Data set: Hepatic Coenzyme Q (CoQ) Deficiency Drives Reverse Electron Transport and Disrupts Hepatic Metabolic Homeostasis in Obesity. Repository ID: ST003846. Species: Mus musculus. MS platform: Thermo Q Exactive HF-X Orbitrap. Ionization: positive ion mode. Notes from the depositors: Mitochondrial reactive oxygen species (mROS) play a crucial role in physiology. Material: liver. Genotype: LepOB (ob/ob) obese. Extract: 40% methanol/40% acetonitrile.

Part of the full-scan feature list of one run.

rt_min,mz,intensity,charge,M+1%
9.08,428.037,8.6e4,-,-
9.08,223.045,6.2e4,-,-
9.08,568.185,6.1e4,-,-
9.08,354.140,5.9e4,-,-
9.08,258.110,5.8e4,-,-
9.08,702.063,5.3e4,-,-
9.08,310.113,5.0e4,-,-
9.08,120.012,5.0e4,-,-
9.08,84.045,4.8e4,-,-
9.08,128.071,4.7e4,-,-
9.08,210.080,4.0e4,-,-
9.08,564.051,3.9e4,-,-
9.08,194.103,3.8e4,-,-
9.08,276.196,3.5e4,-,-
9.08,190.107,3.2e4,-,-
9.08,182.081,3.2e4,-,-
9.08,408.180,3.0e4,-,-
9.08,346.132,2.8e4,-,-
9.08,129.066,2.6e4,-,-
9.08,784.066,2.6e4,-,-
9.08,154.086,2.5e4,-,-
9.08,266.106,2.5e4,-,-
9.08,230.096,2.4e4,-,-
9.08,442.145,2.4e4,-,-
9.08,364.142,2.2e4,-,-
9.08,403.151,2.1e4,-,-
9.08,170.081,2.0e4,-,-
9.08,223.097,1.9e4,-,-
9.08,292.103,1.8e4,-,-
9.08,228.196,1.7e4,-,-
9.08,282.048,1.7e4,-,-
9.08,199.009,1.7e4,-,-
9.08,97.065,1.6e4,-,-
9.08,310.132,1.6e4,-,-
9.08,120.066,1.5e4,-,-
9.08,158.081,1.4e4,-,-
9.08,319.132,1.4e4,-,-
9.08,95.086,1.4e4,-,-
9.08,183.102,1.4e4,-,-
9.10,630.071,1.6e5,-,-
9.10,138.055,1.4e5,-,-
9.10,186.076,8.3e4,-,-
9.10,371.316,8.0e4,-,-
9.10,625.116,6.0e4,-,-
9.10,243.134,4.8e4,-,-
9.10,148.061,3.9e4,-,-
9.10,144.066,3.4e4,-,-
9.10,405.009,3.3e4,-,-
9.10,168.064,3.0e4,-,-
9.10,96.045,2.6e4,-,-
9.10,127.076,1.7e4,-,-
9.10,275.095,1.7e4,-,-
9.10,188.092,1.5e4,-,-
9.10,226.180,1.4e4,-,-
9.10,252.144,1.3e4,-,-
9.12,104.071,1.8e5,-,-
9.12,652.053,5.4e4,-,-
9.12,155.070,3.8e4,-,-
9.12,224.095,3.7e4,-,-
9.12,172.097,3.3e4,-,-
9.12,204.134,3.1e4,-,-
9.12,283.045,2.5e4,-,-
9.12,174.973,1.9e4,-,-
9.12,98.061,1.5e4,-,-
9.12,142.086,1.4e4,-,-
9.15,253.008,8.6e4,-,-
9.15,226.116,5.0e4,-,-
9.15,231.027,4.0e4,-,-
9.15,116.011,3.2e4,-,-
9.15,213.098,1.7e4,-,-
9.15,204.913,1.5e4,-,-
9.15,86.097,1.5e4,-,-
9.17,274.990,5.5e4,-,-
9.17,164.921,4.9e4,-,-
9.17,184.074,4.3e4,-,-
9.17,195.006,3.0e4,-,-
9.17,240.171,2.4e4,-,-
9.17,210.074,2.2e4,-,-
9.17,296.972,1.7e4,-,-
9.17,345.127,1.4e4,-,-
9.20,115.095,2.0e5,-,-
9.20,213.016,1.4e5,-,-
9.20,369.007,1.3e5,-,-
9.20,390.989,5.0e4,-,-
9.22,192.040,2.5e4,-,-
9.22,184.889,1.6e4,-,-
9.24,212.043,1.8e5,-,-
9.24,310.176,2.1e4,-,-
9.27,168.946,5.7e4,-,-
9.27,274.910,2.8e4,-,-
9.27,268.893,2.8e4,-,-
9.27,162.907,1.7e4,-,-
9.27,286.943,1.5e4,-,-
9.27,326.935,1.4e4,-,-
9.29,371.036,1.0e5,-,-
9.29,244.932,4.4e4,-,-
9.29,393.018,4.3e4,-,-
9.29,137.984,1.5e4,-,-
9.31,235.061,2.5e4,-,-
9.31,303.087,1.9e4,-,-
